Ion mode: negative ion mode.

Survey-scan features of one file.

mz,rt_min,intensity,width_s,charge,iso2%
303.777,2.40,4.0e1,12,-,-
366.713,2.40,3.2e1,12,-,-
144.891,2.41,3.3e1,32,-,-
360.708,2.41,3.2e1,6,-,-
364.718,2.43,4.1e1,22,-,-
300.775,2.45,4.9e1,6,-,-
246.926,2.52,4.2e1,23,-,-
362.715,2.53,3.0e1,8,-,-
406.014,2.55,1.6e2,4,-,-
477.002,2.55,6.4e1,4,-,-
307.774,2.55,4.6e1,46,-,-
301.774,2.60,4.0e1,28,-,-
308.772,2.67,5.9e1,90,-,-
301.778,2.67,3.5e1,10,-,-
248.928,2.72,4.6e1,56,-,-
436.034,2.81,4.8e1,5,-,-
478.068,2.82,1.5e3,4,-,-
300.778,2.82,4.7e1,31,-,-
143.893,2.86,3.3e1,17,-,-
301.781,2.89,4.7e1,11,-,-
307.771,2.94,5.2e1,34,-,-
362.712,2.94,3.3e1,8,-,-
307.777,3.06,4.6e1,10,-,-
422.032,3.08,1.9e3,3,-,-
436.026,3.08,4.3e2,4,-,-
475.949,3.08,4.2e2,3,-,-
477.945,3.08,2.3e2,3,-,-
625.867,3.08,1.5e2,3,-,-
508.081,3.11,1.0e2,5,-,-
301.775,3.11,4.4e1,14,-,-
310.769,3.13,3.8e1,13,-,-
784.129,3.21,3.6e1,9,-,-
306.771,3.23,6.9e1,52,-,-
302.774,3.23,6.5e1,42,-,-
303.771,3.25,4.7e1,16,-,-
305.769,3.26,6.8e1,14,-,-
246.926,3.26,4.4e1,44,-,-
250.936,3.26,3.8e1,16,-,-
364.711,3.28,3.8e1,13,-,-
492.082,3.35,2.9e3,3,-,-
494.087,3.35,7.0e2,4,-,-
548.005,3.35,1.2e2,3,-,-
448.042,3.37,1.6e3,4,-,-
449.036,3.37,1.2e3,4,-,-
502.955,3.37,3.2e2,4,-,-
451.036,3.37,2.6e2,4,-,-
574.914,3.37,1.7e2,5,-,-
504.952,3.37,1.7e2,5,-,-
479.026,3.37,1.5e2,4,-,-
570.912,3.37,9.8e1,4,-,-
463.031,3.37,6.7e1,6,-,-
672.888,3.37,4.7e1,5,-,-
301.776,3.43,3.6e1,14,-,-
304.773,3.47,7.0e1,30,-,-
300.777,3.47,4.2e1,12,-,-
298.787,3.47,3.5e1,11,-,-
302.775,3.50,7.4e1,9,-,-
303.775,3.52,5.0e1,10,-,-
755.172,3.54,2.4e2,5,-,-
300.782,3.54,4.3e1,4,-,-
298.782,3.54,3.6e1,16,-,-
250.931,3.55,3.2e1,13,-,-
248.929,3.59,4.3e1,30,-,-
306.770,3.62,7.0e1,9,-,-
308.768,3.62,5.6e1,19,-,-
310.770,3.62,4.6e1,22,-,-
302.772,3.66,7.4e1,11,-,-
308.773,3.67,5.5e1,7,-,-
739.180,3.71,8.5e3,4,1,-
843.105,3.71,3.4e2,4,-,-
882.073,3.71,2.5e2,3,-,-
879.071,3.71,2.1e2,4,-,-
796.106,3.71,1.3e2,3,-,-
240.855,3.71,4.0e1,5,-,-
305.773,3.74,4.7e1,13,-,-
434.043,3.76,1.3e3,4,-,-
436.043,3.76,2.5e2,3,-,-
205.039,3.77,5.3e2,5,-,-
386.103,3.79,1.0e3,3,1,-
533.017,3.79,9.2e2,4,1,39
530.990,3.79,7.5e2,4,-,-
223.051,3.79,5.2e2,4,-,-
528.986,3.79,5.0e2,3,-,-
527.987,3.79,4.6e2,3,-,-
524.986,3.79,3.7e2,3,-,-
526.995,3.79,3.4e2,3,-,-
443.029,3.79,2.3e2,3,-,-
206.047,3.79,2.3e2,3,-,-
122.963,3.79,1.9e2,7,-,-
972.027,3.79,1.1e2,6,-,-
967.011,3.79,7.7e1,5,-,-
899.079,3.79,4.8e1,6,-,-
248.928,3.83,3.5e1,27,-,-
593.129,3.84,4.5e2,3,-,-
231.058,3.86,5.0e2,4,-,-
477.042,3.89,1.5e3,4,-,-
755.173,3.89,1.4e2,6,-,-
250.933,3.91,4.9e1,36,-,-
441.015,3.93,1.5e2,3,-,-
223.052,3.93,1.0e2,4,-,-
308.777,3.93,4.7e1,9,-,-
305.778,3.93,4.2e1,9,-,-
609.120,3.95,3.4e3,4,-,-
385.096,3.95,6.9e2,4,-,-
711.043,3.95,4.5e2,4,-,-
611.130,3.95,3.7e2,3,-,-
713.040,3.95,2.1e2,4,-,-
756.014,3.95,6.6e1,4,-,-
681.212,3.96,9.3e1,6,-,-
302.774,3.98,7.1e1,21,-,-
304.774,4.03,6.9e1,54,-,-
755.176,4.06,1.7e2,4,1,-
306.774,4.06,7.1e1,15,-,-
308.773,4.06,4.9e1,20,-,-
146.892,4.06,4.9e1,101,-,-
300.780,4.08,4.5e1,22,-,-
1342.293,4.12,7.8e1,6,1,-
648.138,4.12,6.6e1,5,2,-
246.845,4.13,3.9e1,19,-,-
563.077,4.15,3.3e2,3,-,-
513.185,4.17,4.8e1,4,-,-
306.769,4.18,5.5e1,12,-,-
310.774,4.18,3.7e1,7,-,-
593.127,4.23,1.2e4,4,1,7
695.052,4.23,5.9e2,4,-,-
739.017,4.23,5.1e2,4,-,-
402.073,4.23,4.1e2,6,-,-
737.015,4.23,3.9e2,4,1,-
736.016,4.23,2.7e2,4,-,-
733.014,4.23,2.5e2,5,-,-
796.970,4.23,1.6e2,5,1,-
743.047,4.23,1.4e2,5,-,-
447.079,4.23,8.4e1,5,-,-
692.042,4.23,7.1e1,6,-,-
863.896,4.23,6.9e1,4,-,-
866.898,4.23,6.6e1,4,-,-
596.558,4.23,6.2e1,6,-,-
623.137,4.30,8.0e2,4,1,-
753.195,4.34,1.1e2,4,-,-
739.178,4.34,5.6e1,8,-,-
246.926,4.35,3.6e1,41,-,-
308.769,4.37,5.4e1,10,-,-
307.772,4.37,4.7e1,12,-,-
305.771,4.39,6.0e1,65,-,-
303.774,4.39,4.7e1,32,-,-
240.856,4.39,3.6e1,38,-,-
302.772,4.40,6.1e1,19,-,-
301.774,4.40,4.0e1,59,-,-
300.775,4.42,4.1e1,14,-,-
364.716,4.42,3.1e1,12,-,-
306.772,4.44,6.6e1,28,-,-
481.052,4.47,4.2e2,3,-,-
509.034,4.47,1.4e2,4,-,-
682.881,4.47,1.3e2,4,-,-
536.964,4.47,7.0e1,4,-,-
598.922,4.47,6.9e1,4,-,-
446.025,4.49,1.6e3,4,-,-
478.048,4.49,1.1e3,4,-,-
447.035,4.49,8.7e2,4,-,-
479.045,4.49,8.0e2,4,-,-
534.960,4.49,1.9e2,4,-,-
477.043,4.51,1.7e3,6,-,-
144.891,4.51,3.6e1,31,-,-
717.017,4.56,1.7e2,5,-,-
240.857,4.56,3.7e1,17,-,-
577.132,4.57,1.3e4,5,1,-
679.056,4.57,9.3e2,4,-,-
723.022,4.57,6.9e2,4,-,-
725.043,4.57,6.0e2,3,-,-
681.054,4.57,4.7e2,4,1,-
720.023,4.57,4.3e2,4,-,-
722.023,4.57,4.3e2,3,-,-
719.026,4.57,3.0e2,3,-,-
780.971,4.57,2.2e2,4,-,-
672.052,4.57,2.0e2,3,1,-
677.057,4.57,1.8e2,3,-,-
822.944,4.57,1.0e2,3,-,-
819.948,4.57,7.2e1,5,-,-
791.989,4.57,6.6e1,4,-,-
307.777,4.64,4.9e1,26,-,-
364.711,4.66,3.3e1,11,-,-
556.245,4.71,5.4e1,7,-,-
307.773,4.71,4.8e1,12,-,-
302.776,4.73,7.3e1,15,-,-
298.780,4.73,3.1e1,7,-,-
304.771,4.78,6.4e1,12,-,-
1376.295,4.80,6.4e1,8,-,-
510.055,4.81,1.5e2,4,-,-
735.044,4.85,2.9e3,4,1,47
732.037,4.85,6.7e2,4,-,-
807.001,4.85,6.7e2,3,-,-
728.039,4.85,6.3e2,4,-,-
806.003,4.85,4.2e2,3,-,-
801.000,4.85,3.5e2,3,-,-
878.927,4.85,1.9e2,4,-,-
483.961,4.85,1.8e2,4,-,-
619.034,4.85,1.6e2,5,-,-
440.982,4.85,1.5e2,9,-,-
621.027,4.85,7.4e1,5,-,-
834.961,4.85,7.2e1,6,-,-
